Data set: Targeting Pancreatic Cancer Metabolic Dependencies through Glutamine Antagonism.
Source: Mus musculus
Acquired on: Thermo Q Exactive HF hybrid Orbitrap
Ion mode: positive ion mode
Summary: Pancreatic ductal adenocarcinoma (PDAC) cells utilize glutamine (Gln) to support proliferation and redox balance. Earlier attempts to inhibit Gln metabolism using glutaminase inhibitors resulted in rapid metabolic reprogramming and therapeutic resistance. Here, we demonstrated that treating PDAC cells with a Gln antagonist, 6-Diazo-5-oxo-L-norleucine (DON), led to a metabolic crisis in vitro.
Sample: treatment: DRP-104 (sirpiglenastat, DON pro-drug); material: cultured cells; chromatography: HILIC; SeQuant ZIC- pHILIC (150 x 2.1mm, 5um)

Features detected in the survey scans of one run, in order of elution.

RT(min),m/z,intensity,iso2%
2.75,345.3354,8.8e4,-
2.75,232.1691,8.2e4,-
2.75,494.3591,8.0e4,-
2.75,77.9689,7.8e4,-
2.75,349.2938,7.5e4,-
2.75,209.1898,6.1e4,-
2.75,672.6110,5.6e4,-
2.78,384.2944,2.4e5,-
2.78,171.1377,1.3e5,-
2.78,481.3104,1.3e5,-
2.78,255.1220,1.2e5,-
2.78,328.2111,1.2e5,-
2.78,481.3468,1.2e5,-
2.78,705.5857,1.1e5,-
2.78,546.3535,1.1e5,-
2.78,467.3315,1.0e5,-
2.78,195.1014,9.9e4,-
2.78,256.2264,9.8e4,-
2.78,295.1897,8.9e4,-
2.78,291.1795,8.1e4,-
2.78,250.9995,7.7e4,-
2.78,77.9867,7.0e4,-
2.78,487.5780,5.9e4,-
2.81,163.0750,1.8e5,-
2.81,211.1690,1.5e5,-
2.81,544.3373,1.3e5,-
2.81,81.0704,9.4e4,-
2.81,133.1010,7.6e4,-
2.81,555.2912,7.4e4,-
2.81,105.0701,6.5e4,-
2.81,487.2231,5.6e4,-
2.84,95.0858,1.7e5,-
2.84,526.3754,1.0e5,-
2.84,308.2061,1.0e5,-
2.84,277.0788,9.4e4,-
2.84,78.0005,7.7e4,-
2.84,408.3226,7.2e4,-
2.84,121.8820,5.8e4,-
2.87,192.1381,2.6e5,-
2.87,121.8268,2.6e5,-
